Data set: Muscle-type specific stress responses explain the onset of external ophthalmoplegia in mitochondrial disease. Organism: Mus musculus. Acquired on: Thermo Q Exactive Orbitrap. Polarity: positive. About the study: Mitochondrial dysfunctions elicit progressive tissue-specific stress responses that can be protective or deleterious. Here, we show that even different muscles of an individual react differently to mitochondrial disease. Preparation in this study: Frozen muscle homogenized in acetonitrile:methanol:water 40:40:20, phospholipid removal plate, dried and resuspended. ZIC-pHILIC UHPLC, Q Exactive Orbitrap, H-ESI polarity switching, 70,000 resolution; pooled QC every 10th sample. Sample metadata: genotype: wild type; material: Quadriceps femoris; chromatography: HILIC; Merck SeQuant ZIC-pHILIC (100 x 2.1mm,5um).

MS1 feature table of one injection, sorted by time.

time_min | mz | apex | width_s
2.02 | 306.243 | 5.2e5 | 16
2.02 | 275.200 | 5.1e5 | 12
2.02 | 436.269 | 4.7e5 | 13
2.02 | 327.217 | 4.5e5 | 14
2.02 | 341.232 | 4.4e5 | 19
2.02 | 286.238 | 4.2e5 | 16
2.02 | 310.237 | 4.0e5 | 14
2.02 | 263.201 | 3.8e5 | 10
2.02 | 273.206 | 3.8e5 | 12
2.02 | 357.170 | 3.5e5 | 13
2.02 | 356.243 | 3.4e5 | 8
2.02 | 465.282 | 2.7e5 | 13
2.04 | 267.123 | 2.6e6 | 17
2.04 | 276.181 | 2.4e6 | 12
2.04 | 290.196 | 2.3e6 | 14
2.04 | 330.228 | 1.9e6 | 15
2.04 | 322.237 | 1.9e6 | 19
2.04 | 486.362 | 1.6e6 | 16
2.04 | 348.202 | 1.5e6 | 13
2.04 | 241.144 | 1.5e6 | 12
2.04 | 257.175 | 1.4e6 | 9
2.04 | 308.222 | 1.4e6 | 12
2.04 | 105.070 | 1.2e6 | 14
2.04 | 239.164 | 1.2e6 | 13
2.04 | 548.275 | 1.0e6 | 14
2.04 | 329.280 | 1.0e6 | 17
2.04 | 229.180 | 9.4e5 | 14
2.04 | 360.238 | 9.0e5 | 12
2.04 | 281.136 | 8.9e5 | 13
2.04 | 239.128 | 8.5e5 | 14
2.04 | 255.159 | 8.0e5 | 15
2.04 | 287.222 | 6.5e5 | 12
2.04 | 251.201 | 6.5e5 | 13
2.04 | 384.296 | 5.8e5 | 13
2.04 | 272.186 | 5.4e5 | 17
2.04 | 235.169 | 5.4e5 | 20
2.04 | 278.248 | 5.3e5 | 19
2.04 | 423.274 | 5.1e5 | 26
2.04 | 318.228 | 5.1e5 | 10
2.04 | 281.102 | 5.0e5 | 21
2.04 | 301.180 | 5.0e5 | 19
2.04 | 393.251 | 4.9e5 | 15
2.04 | 331.205 | 4.8e5 | 5
2.04 | 269.175 | 4.7e5 | 17
2.04 | 306.192 | 4.6e5 | 15
2.04 | 287.164 | 4.2e5 | 16
2.04 | 359.217 | 4.1e5 | 14
2.04 | 352.247 | 3.9e5 | 23
2.04 | 379.247 | 3.8e5 | 19
2.04 | 280.225 | 3.8e5 | 7
2.04 | 337.200 | 3.7e5 | 14
2.04 | 264.196 | 3.6e5 | 7
2.04 | 362.218 | 3.5e5 | 7
2.04 | 388.233 | 3.4e5 | 12
2.04 | 189.127 | 3.3e5 | 29
2.04 | 305.174 | 3.3e5 | 15
2.04 | 336.216 | 3.3e5 | 6
2.04 | 329.211 | 3.2e5 | 15
2.04 | 342.264 | 3.2e5 | 15
2.04 | 328.212 | 3.1e5 | 8
2.04 | 365.230 | 3.1e5 | 16
2.04 | 438.285 | 3.1e5 | 13
2.04 | 374.290 | 2.9e5 | 16
2.04 | 285.170 | 2.6e5 | 6
2.06 | 526.293 | 2.5e6 | 17
2.06 | 259.154 | 1.5e6 | 12
2.06 | 272.258 | 1.5e6 | 21
2.06 | 249.149 | 1.3e6 | 15
2.06 | 121.065 | 1.1e6 | 20
2.06 | 215.164 | 9.6e5 | 10
2.06 | 266.139 | 8.9e5 | 15
2.06 | 280.264 | 8.6e5 | 19
2.06 | 255.196 | 8.2e5 | 15
2.06 | 249.112 | 7.6e5 | 15
2.06 | 303.196 | 6.4e5 | 23
2.06 | 353.157 | 5.7e5 | 15
2.06 | 294.243 | 5.6e5 | 17
2.06 | 304.212 | 5.4e5 | 21
2.06 | 272.222 | 5.4e5 | 19
2.06 | 297.206 | 4.9e5 | 14
2.06 | 274.165 | 4.6e5 | 16
2.06 | 643.286 | 4.4e5 | 16
2.06 | 291.157 | 4.3e5 | 13
2.06 | 652.411 | 4.3e5 | 15
2.06 | 300.217 | 4.2e5 | 20
2.06 | 299.186 | 4.1e5 | 13
2.06 | 445.234 | 3.9e5 | 9
2.06 | 271.154 | 3.9e5 | 16
2.06 | 294.206 | 3.9e5 | 8
2.06 | 320.222 | 3.7e5 | 19
2.06 | 278.212 | 3.6e5 | 13
2.06 | 304.249 | 3.3e5 | 9
2.06 | 287.185 | 3.1e5 | 7
2.06 | 245.175 | 2.9e5 | 6
2.08 | 218.139 | 3.0e6 | 13
2.08 | 230.212 | 2.5e6 | 15
2.08 | 243.159 | 1.4e6 | 12
2.08 | 318.191 | 1.3e6 | 14
2.08 | 213.149 | 1.1e6 | 14
2.08 | 231.123 | 9.1e5 | 13
2.08 | 265.142 | 8.6e5 | 13
2.08 | 241.180 | 7.7e5 | 16
2.08 | 233.138 | 7.4e5 | 13
2.08 | 334.186 | 7.1e5 | 17
2.08 | 332.206 | 6.9e5 | 10
2.08 | 418.280 | 6.8e5 | 20
2.08 | 258.207 | 5.4e5 | 15
2.08 | 289.237 | 5.3e5 | 13
2.08 | 278.160 | 4.4e5 | 17
2.08 | 286.202 | 4.2e5 | 16
2.08 | 288.181 | 4.1e5 | 14
2.08 | 299.147 | 4.0e5 | 13
2.08 | 292.175 | 3.9e5 | 22
2.08 | 237.185 | 3.9e5 | 21
2.08 | 255.121 | 3.7e5 | 22
2.08 | 338.232 | 3.6e5 | 13
2.08 | 292.191 | 3.4e5 | 9
2.08 | 257.138 | 3.3e5 | 14
2.08 | 296.207 | 3.3e5 | 6
2.08 | 263.164 | 3.1e5 | 8
2.08 | 250.165 | 2.5e5 | 6
2.08 | 437.253 | 2.3e5 | 16
2.10 | 225.149 | 1.2e6 | 12
2.10 | 245.138 | 6.9e5 | 12
2.10 | 221.117 | 6.2e5 | 17
2.10 | 315.196 | 6.0e5 | 9
2.10 | 197.154 | 5.8e5 | 17
2.10 | 431.144 | 4.3e5 | 16
2.10 | 243.123 | 4.0e5 | 10
2.10 | 247.133 | 4.0e5 | 15
2.10 | 294.192 | 3.7e5 | 9
2.10 | 460.269 | 3.3e5 | 15
2.10 | 242.211 | 2.9e5 | 8
2.10 | 256.227 | 2.8e5 | 9
2.10 | 384.178 | 2.5e5 | 8
2.12 | 273.110 | 1.3e6 | 10
2.12 | 199.133 | 1.3e6 | 13
2.12 | 236.165 | 1.0e6 | 12
2.12 | 244.186 | 9.7e5 | 9
2.12 | 177.128 | 9.7e5 | 20
2.12 | 309.170 | 9.6e5 | 15
2.12 | 326.254 | 9.1e5 | 13
2.12 | 205.122 | 8.9e5 | 16
2.12 | 323.147 | 7.2e5 | 14
2.12 | 262.165 | 6.2e5 | 27
2.12 | 258.170 | 4.9e5 | 15
2.12 | 135.117 | 4.0e5 | 40
2.12 | 401.262 | 3.5e5 | 10
2.12 | 231.138 | 3.2e5 | 15
2.12 | 311.147 | 2.9e5 | 9
2.12 | 278.687 | 2.3e5 | 6
2.14 | 201.112 | 2.6e6 | 13
2.14 | 309.227 | 1.3e6 | 14
2.14 | 250.178 | 1.2e6 | 14
2.14 | 564.359 | 1.2e6 | 13
2.14 | 371.168 | 9.6e5 | 12
2.14 | 304.176 | 9.1e5 | 13
2.14 | 221.154 | 8.7e5 | 16
2.14 | 248.149 | 8.7e5 | 16
2.14 | 191.143 | 8.4e5 | 26
2.14 | 201.149 | 8.1e5 | 10
2.14 | 207.159 | 7.6e5 | 12
2.14 | 229.107 | 7.6e5 | 13
2.14 | 137.060 | 7.5e5 | 13
2.14 | 331.210 | 6.8e5 | 10
2.14 | 608.385 | 6.4e5 | 15
2.14 | 203.128 | 6.2e5 | 12
2.14 | 183.138 | 6.1e5 | 15
2.14 | 267.159 | 6.0e5 | 19
2.14 | 232.118 | 6.0e5 | 12
2.14 | 265.196 | 5.7e5 | 20
2.14 | 324.216 | 5.2e5 | 14
2.14 | 118.065 | 5.1e5 | 26
2.14 | 331.175 | 4.9e5 | 13
2.14 | 362.181 | 4.8e5 | 12
2.14 | 204.106 | 4.5e5 | 7
2.14 | 264.181 | 4.5e5 | 22
2.14 | 223.169 | 4.4e5 | 15
2.14 | 276.217 | 4.2e5 | 14
2.14 | 247.092 | 3.9e5 | 7
2.14 | 403.280 | 3.9e5 | 21
2.14 | 215.092 | 3.6e5 | 12
2.14 | 280.191 | 3.5e5 | 20
2.14 | 246.134 | 3.4e5 | 24
2.14 | 256.191 | 3.4e5 | 10
2.14 | 191.107 | 3.4e5 | 20
2.14 | 320.171 | 3.3e5 | 16
2.14 | 253.105 | 3.3e5 | 12
2.14 | 318.168 | 3.1e5 | 7
2.14 | 390.212 | 2.9e5 | 7
2.14 | 300.181 | 2.6e5 | 9
2.15 | 135.081 | 2.6e6 | 17
2.15 | 244.227 | 2.2e6 | 16
2.15 | 187.097 | 1.7e6 | 10
2.15 | 229.144 | 1.5e6 | 12
2.15 | 185.117 | 1.5e6 | 14
2.15 | 200.201 | 1.4e6 | 15
2.15 | 306.206 | 1.3e6 | 19
2.15 | 217.122 | 1.2e6 | 16
2.15 | 211.133 | 1.2e6 | 13
2.15 | 219.138 | 1.2e6 | 19
2.15 | 366.212 | 1.1e6 | 12
2.15 | 227.128 | 1.0e6 | 17
2.15 | 181.122 | 9.1e5 | 14
2.15 | 223.133 | 9.1e5 | 12
2.15 | 211.169 | 7.8e5 | 16
2.15 | 175.112 | 7.7e5 | 23
2.15 | 209.154 | 7.0e5 | 29
2.15 | 578.338 | 7.0e5 | 12
2.15 | 332.171 | 6.9e5 | 10
2.15 | 149.060 | 6.3e5 | 16
2.15 | 209.117 | 6.2e5 | 15
2.15 | 213.112 | 6.2e5 | 26
2.15 | 195.138 | 6.1e5 | 20
2.15 | 107.049 | 5.5e5 | 14
2.15 | 237.148 | 5.2e5 | 17
2.15 | 151.075 | 5.0e5 | 13
2.15 | 253.143 | 4.5e5 | 30
2.15 | 219.123 | 4.4e5 | 23
2.15 | 224.186 | 4.2e5 | 6
2.15 | 193.159 | 4.2e5 | 23
2.15 | 306.155 | 4.1e5 | 13
2.15 | 244.154 | 4.1e5 | 23
2.15 | 296.186 | 4.0e5 | 14
2.15 | 269.137 | 4.0e5 | 17
2.15 | 256.154 | 3.9e5 | 23
2.15 | 247.154 | 3.5e5 | 10
2.15 | 264.160 | 3.5e5 | 12
2.15 | 259.191 | 3.4e5 | 15
2.15 | 309.131 | 3.0e5 | 7
2.15 | 274.142 | 2.9e5 | 8
2.15 | 289.141 | 2.4e5 | 7
2.15 | 125.096 | 2.4e5 | 10
2.17 | 202.144 | 2.9e6 | 12
2.17 | 476.307 | 2.1e6 | 13
2.17 | 252.160 | 1.6e6 | 15
2.17 | 520.333 | 1.5e6 | 13
2.17 | 299.123 | 1.1e6 | 13
2.17 | 227.164 | 1.1e6 | 19
2.17 | 214.180 | 1.1e6 | 15
2.17 | 238.120 | 9.1e5 | 20
2.17 | 290.160 | 7.8e5 | 13
2.17 | 318.300 | 7.4e5 | 28
2.17 | 153.091 | 6.9e5 | 14
2.17 | 250.144 | 4.0e5 | 24
2.17 | 283.153 | 3.9e5 | 26
2.17 | 288.196 | 3.8e5 | 12
2.17 | 184.170 | 3.8e5 | 16
2.17 | 149.096 | 3.7e5 | 24
2.17 | 240.159 | 3.2e5 | 15
2.17 | 226.144 | 3.1e5 | 21
2.17 | 287.148 | 3.0e5 | 15
2.17 | 199.169 | 2.9e5 | 10
2.17 | 304.285 | 2.8e5 | 13
2.17 | 350.217 | 2.8e5 | 7
2.17 | 383.105 | 2.8e5 | 10
2.19 | 222.149 | 1.1e6 | 13
2.19 | 346.222 | 1.0e6 | 17
2.19 | 314.218 | 4.8e5 | 14
2.19 | 352.197 | 4.1e5 | 10
2.19 | 230.139 | 3.4e5 | 24
2.19 | 321.168 | 3.0e5 | 21
2.21 | 273.167 | 1.7e6 | 15
2.21 | 201.127 | 1.2e6 | 14
2.21 | 187.133 | 1.1e6 | 9
2.21 | 232.133 | 1.1e6 | 17
2.21 | 163.133 | 9.1e5 | 12
2.21 | 227.212 | 9.1e5 | 16
2.21 | 242.175 | 9.1e5 | 10
2.21 | 534.312 | 8.7e5 | 12
2.21 | 278.186 | 7.6e5 | 24
2.21 | 172.170 | 7.3e5 | 13
2.21 | 195.102 | 7.2e5 | 15
2.21 | 341.157 | 7.0e5 | 12
2.21 | 193.123 | 5.4e5 | 27
2.21 | 622.364 | 5.2e5 | 12
2.21 | 301.164 | 5.0e5 | 19
2.21 | 203.184 | 4.8e5 | 13
2.21 | 343.188 | 4.7e5 | 27
2.21 | 228.138 | 4.1e5 | 10
2.21 | 288.154 | 3.8e5 | 7
2.21 | 295.115 | 3.7e5 | 15
2.21 | 208.170 | 3.7e5 | 10
2.21 | 161.096 | 3.6e5 | 12
2.21 | 289.249 | 3.3e5 | 5
2.21 | 358.244 | 3.0e5 | 10
2.21 | 177.091 | 2.9e5 | 10
2.21 | 242.139 | 2.5e5 | 10
2.23 | 198.185 | 2.1e6 | 13
2.23 | 171.102 | 2.1e6 | 12
2.23 | 188.128 | 1.5e6 | 12
2.23 | 484.231 | 1.5e6 | 10
2.23 | 214.123 | 1.4e6 | 15
2.23 | 239.089 | 1.2e6 | 17
2.23 | 173.081 | 1.2e6 | 12
2.23 | 342.239 | 1.0e6 | 9
2.23 | 199.097 | 9.9e5 | 26
2.23 | 270.191 | 8.6e5 | 13
2.23 | 200.165 | 8.1e5 | 19
2.23 | 324.226 | 6.4e5 | 17
2.23 | 248.186 | 5.5e5 | 13
2.23 | 245.186 | 5.3e5 | 12
2.23 | 234.149 | 4.5e5 | 16
2.23 | 180.175 | 4.1e5 | 8
2.23 | 357.152 | 3.6e5 | 9
2.23 | 204.160 | 3.5e5 | 21
2.23 | 123.117 | 3.4e5 | 16
2.23 | 139.112 | 3.4e5 | 21
2.23 | 230.116 | 2.6e5 | 10
2.25 | 202.107 | 1.1e6 | 14
2.25 | 169.122 | 9.6e5 | 17
2.25 | 139.075 | 7.4e5 | 13
2.25 | 336.202 | 6.5e5 | 13
2.25 | 298.186 | 4.6e5 | 12
2.25 | 165.128 | 4.6e5 | 15
2.25 | 189.112 | 4.5e5 | 7
2.25 | 339.141 | 4.1e5 | 6
2.25 | 210.149 | 4.1e5 | 35
2.25 | 210.185 | 3.7e5 | 20
2.25 | 240.144 | 3.5e5 | 8
2.25 | 194.154 | 3.5e5 | 15
2.25 | 276.144 | 3.5e5 | 14
2.25 | 133.101 | 3.4e5 | 17
2.25 | 224.164 | 3.2e5 | 15
2.25 | 231.097 | 3.0e5 | 5
2.25 | 280.167 | 2.6e5 | 5
2.25 | 220.146 | 2.6e5 | 12
2.27 | 376.233 | 2.7e6 | 13
2.27 | 171.149 | 2.1e6 | 13
2.27 | 270.218 | 1.9e6 | 13
2.27 | 157.086 | 1.7e6 | 12
2.27 | 490.286 | 1.3e6 | 9
2.27 | 230.248 | 1.0e6 | 13
2.27 | 323.110 | 9.2e5 | 9
2.27 | 180.138 | 8.6e5 | 14
2.27 | 210.113 | 7.6e5 | 14
2.27 | 181.086 | 6.3e5 | 12
2.27 | 216.123 | 6.1e5 | 16
2.27 | 254.160 | 6.0e5 | 9
2.27 | 237.170 | 5.9e5 | 9
2.27 | 433.284 | 5.4e5 | 12
2.27 | 191.128 | 4.7e5 | 12
2.27 | 226.165 | 4.7e5 | 7
2.27 | 317.243 | 4.2e5 | 15
2.27 | 149.117 | 4.0e5 | 8
2.27 | 223.144 | 3.9e5 | 7
2.27 | 220.118 | 3.8e5 | 20
2.27 | 236.128 | 3.1e5 | 15
2.27 | 189.091 | 2.7e5 | 9
2.27 | 262.202 | 2.7e5 | 7
2.27 | 257.222 | 2.6e5 | 7
2.29 | 232.154 | 7.5e5 | 13
2.29 | 276.253 | 5.6e5 | 12
2.29 | 196.170 | 4.1e5 | 20
2.29 | 228.160 | 3.9e5 | 19
2.29 | 209.117 | 3.5e5 | 9
2.29 | 319.259 | 3.4e5 | 12
2.29 | 371.227 | 3.3e5 | 5
2.29 | 206.175 | 2.9e5 | 15
2.29 | 345.091 | 2.9e5 | 5
2.29 | 265.164 | 2.8e5 | 6
2.31 | 197.117 | 9.0e5 | 17
2.31 | 268.176 | 8.6e5 | 10
2.31 | 237.110 | 6.9e5 | 9
2.31 | 190.090 | 6.7e5 | 8
2.31 | 260.259 | 5.3e5 | 13
2.31 | 167.070 | 4.4e5 | 26
2.31 | 207.123 | 4.4e5 | 13
2.31 | 262.129 | 3.6e5 | 10
2.31 | 211.144 | 3.5e5 | 14
2.31 | 192.138 | 3.3e5 | 15
2.31 | 190.123 | 2.9e5 | 9
2.33 | 215.125 | 2.6e6 | 9
2.33 | 420.259 | 1.8e6 | 12
2.33 | 210.170 | 1.3e6 | 9
2.33 | 196.097 | 1.2e6 | 15
2.33 | 208.133 | 1.1e6 | 10
2.33 | 230.175 | 1.1e6 | 10
2.33 | 212.165 | 1.1e6 | 10
2.33 | 327.201 | 1.1e6 | 9
2.33 | 292.212 | 9.0e5 | 13
2.33 | 164.107 | 8.5e5 | 16
2.33 | 146.118 | 7.1e5 | 12
2.33 | 223.154 | 5.8e5 | 9
2.33 | 275.187 | 5.7e5 | 12
2.33 | 150.091 | 5.1e5 | 23
2.33 | 117.091 | 4.9e5 | 15
2.33 | 301.285 | 3.5e5 | 12
2.33 | 171.138 | 3.3e5 | 7
2.33 | 212.128 | 3.1e5 | 20
2.33 | 304.248 | 3.1e5 | 8
2.33 | 168.115 | 3.0e5 | 6
2.33 | 192.102 | 2.7e5 | 20
2.33 | 228.123 | 2.3e5 | 6
2.35 | 446.260 | 2.1e6 | 8
2.35 | 179.107 | 2.1e6 | 10
2.35 | 276.171 | 1.1e6 | 12
2.35 | 220.110 | 1.1e6 | 9
2.35 | 224.149 | 8.7e5 | 10
2.35 | 173.117 | 8.6e5 | 10
